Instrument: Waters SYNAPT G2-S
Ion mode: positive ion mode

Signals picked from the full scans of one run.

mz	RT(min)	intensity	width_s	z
709.379	11.55	7.1e2	5	-
677.353	11.55	6.5e2	2	-
641.341	11.55	9.3e2	5	-
554.813	11.55	8.2e2	9	-
604.321	11.55	6.6e2	16	-
474.289	11.55	6.4e2	8	-
830.460	11.55	6.3e2	2	-
631.347	11.56	1.0e3	15	2
851.455	11.56	7.4e2	2	-
647.347	11.56	7.1e2	12	-
701.376	11.56	6.3e2	9	-
642.863	11.56	7.3e2	5	-
821.463	11.56	6.7e2	3	-
545.795	11.56	1.1e3	7	-
671.359	11.57	9.9e2	13	2
163.076	11.57	9.4e2	8	-
642.855	11.57	9.0e2	11	-
711.398	11.57	7.4e2	12	-
655.850	11.58	6.0e2	9	2
633.844	11.58	7.1e2	38	-
600.339	11.58	7.0e2	12	-
486.261	11.58	9.6e2	4	-
620.335	11.58	8.8e2	9	-
464.752	11.58	6.7e2	12	-
635.353	11.62	8.7e2	7	-
687.382	11.62	7.2e2	4	-
650.367	11.63	6.4e2	10	-
567.810	11.65	1.2e3	10	2
709.398	11.65	8.1e2	15	1
664.870	11.65	7.7e2	13	-
619.339	11.67	7.0e2	10	-
656.366	11.68	9.5e2	11	-
548.822	11.68	8.0e2	9	-
572.310	11.68	6.9e2	4	-
546.293	11.70	9.3e2	17	2
567.802	11.70	8.2e2	12	-
580.815	11.70	6.0e2	16	2
552.316	11.70	5.9e2	6	-
626.853	11.71	7.9e2	9	-
599.836	11.71	6.4e2	5	-
466.277	11.71	1.2e3	23	2
435.752	11.71	8.0e2	18	-
563.332	11.71	7.6e2	3	-
664.375	11.71	7.5e2	26	2
665.377	11.71	7.0e2	7	-
549.795	11.71	6.3e2	12	2
740.457	11.71	6.2e2	5	-
655.865	11.74	1.0e3	11	-
576.312	11.74	9.9e2	6	-
574.828	11.74	8.7e2	4	-
686.883	11.74	8.2e2	7	1
656.860	11.74	7.8e2	9	-
322.214	11.74	7.4e2	4	-
593.819	11.75	1.2e3	8	-
449.246	11.75	9.6e2	35	-
563.294	11.75	7.5e2	7	-
606.341	11.75	7.2e2	16	-
552.813	11.76	1.2e3	9	-
560.324	11.76	7.5e2	9	-
730.404	11.76	6.3e2	9	-
512.281	11.76	6.0e2	12	2
571.812	11.77	1.2e3	11	-
708.395	11.77	9.8e2	15	2
589.312	11.77	8.8e2	23	-
580.298	11.77	7.3e2	2	-
581.307	11.77	6.5e2	18	-
549.767	11.77	5.9e2	8	-
435.251	11.78	1.1e3	12	-
542.278	11.78	1.0e3	14	-
525.310	11.78	8.1e2	9	-
679.375	11.78	7.8e2	6	-
611.342	11.78	7.6e2	17	-
500.265	11.78	7.6e2	18	-
680.393	11.78	7.2e2	6	-
711.405	11.78	7.2e2	15	-
602.826	11.78	6.9e2	7	2
686.393	11.78	5.9e2	22	-
573.825	11.80	1.0e3	8	-
534.292	11.80	9.7e2	16	2
553.314	11.80	9.7e2	12	-
542.803	11.80	9.1e2	10	-
571.803	11.80	9.0e2	13	-
642.864	11.80	8.6e2	10	-
634.348	11.80	8.4e2	30	-
487.264	11.80	8.2e2	15	-
658.371	11.80	7.0e2	10	-
520.792	11.80	5.9e2	10	2
550.794	11.84	1.2e3	10	2
701.408	11.84	1.2e3	15	2
592.856	11.84	1.1e3	10	2
679.900	11.84	9.6e2	27	-
434.758	11.84	9.4e2	22	-
584.327	11.84	8.5e2	23	-
572.813	11.84	8.0e2	19	-
594.324	11.84	7.8e2	10	-
522.277	11.84	7.7e2	16	-
273.166	11.87	9.4e2	9	-
604.350	11.87	8.8e2	18	-
634.340	11.87	7.6e2	23	-
403.565	11.87	7.5e2	11	-
572.804	11.91	1.2e3	17	2
503.299	11.91	1.1e3	12	-
612.329	11.91	9.4e2	20	-
544.294	11.91	8.8e2	20	-
595.838	11.91	8.2e2	20	-
825.466	11.91	7.4e2	23	-
1002.566	11.94	1.0e3	13	-
426.245	11.94	1.0e3	19	2
449.745	11.94	8.1e2	23	-
500.760	11.94	7.6e2	9	-
272.154	11.94	7.6e2	21	-
597.295	11.94	7.1e2	13	-
609.353	11.94	6.9e2	15	-
287.147	11.94	6.8e2	19	-
413.241	11.94	6.5e2	16	-
566.305	11.94	6.0e2	19	-
232.990	11.97	1.2e3	9	-
404.232	11.97	1.2e3	17	2
412.563	11.97	1.2e3	9	-
398.905	11.97	1.2e3	17	-
618.349	11.97	1.1e3	15	-
1046.589	11.97	1.1e3	13	-
522.811	11.97	1.0e3	24	-
331.176	11.97	9.2e2	26	-
470.274	11.97	7.9e2	13	-
382.218	11.97	7.8e2	32	-
974.569	11.97	7.2e2	15	-
957.552	11.97	7.0e2	11	-
486.277	11.97	6.6e2	15	-
375.200	11.97	6.6e2	28	-
565.812	11.97	6.3e2	20	-
161.097	12.01	1.2e3	9	-
432.916	12.01	1.1e3	13	-
600.332	12.01	1.0e3	25	2
608.319	12.01	9.9e2	11	2
435.257	12.01	9.4e2	21	-
243.122	12.01	8.6e2	33	-
360.207	12.01	7.4e2	17	-
199.096	12.01	6.5e2	34	-
630.849	12.06	1.2e3	17	-
427.239	12.06	1.2e3	22	-
652.867	12.06	1.0e3	9	2
471.257	12.06	9.7e2	25	-
575.810	12.06	9.6e2	15	-
622.346	12.06	8.7e2	11	-
640.357	12.06	8.2e2	15	-
564.790	12.06	8.0e2	20	-
419.227	12.06	7.7e2	31	-
155.071	12.06	7.7e2	15	-
536.809	12.06	7.5e2	23	-
481.267	12.06	7.3e2	23	-
338.194	12.06	6.8e2	27	-
299.174	12.06	6.7e2	13	-
447.927	12.06	6.2e2	21	-
556.805	12.10	1.2e3	20	2
221.138	12.10	1.2e3	29	-
544.789	12.10	1.1e3	9	-
670.884	12.10	1.0e3	19	1
462.262	12.10	1.0e3	23	-
287.151	12.10	9.9e2	33	-
448.757	12.10	9.7e2	24	-
566.799	12.10	9.5e2	15	-
470.768	12.10	9.2e2	21	-
185.115	12.10	9.0e2	13	-
514.792	12.10	8.6e2	27	-
553.798	12.10	8.3e2	19	-
507.279	12.10	8.0e2	17	-
73.029	12.10	7.4e2	34	-
470.267	12.10	7.1e2	21	-
265.164	12.10	6.1e2	25	-
575.431	12.13	1.3e3	8	-
283.175	12.13	1.3e3	27	-
660.860	12.13	1.2e3	11	-
619.349	12.13	8.8e2	27	-
1030.560	12.13	8.8e2	15	1
485.255	12.13	7.9e2	15	-
151.097	12.13	6.9e2	27	-
343.200	12.13	6.5e2	15	-
313.849	12.13	6.4e2	13	-
575.817	12.16	1.1e3	6	-
655.386	12.16	9.9e2	17	2
674.879	12.16	9.9e2	8	-
603.334	12.16	8.7e2	15	-
523.271	12.16	8.7e2	17	-
463.252	12.16	8.4e2	37	-
640.858	12.16	7.3e2	23	-
671.378	12.20	1.1e3	27	2
553.334	12.20	1.1e3	13	-
449.252	12.20	1.0e3	15	-
507.271	12.20	9.8e2	23	-
492.783	12.20	9.3e2	21	-
529.286	12.20	8.8e2	11	-
525.800	12.20	8.2e2	13	-
1074.585	12.20	8.2e2	9	-
548.788	12.20	8.1e2	19	-
591.839	12.20	7.5e2	26	-
588.817	12.20	6.7e2	23	-
485.759	12.23	8.4e2	13	-
603.344	12.23	7.8e2	12	-
644.860	12.23	7.2e2	15	-
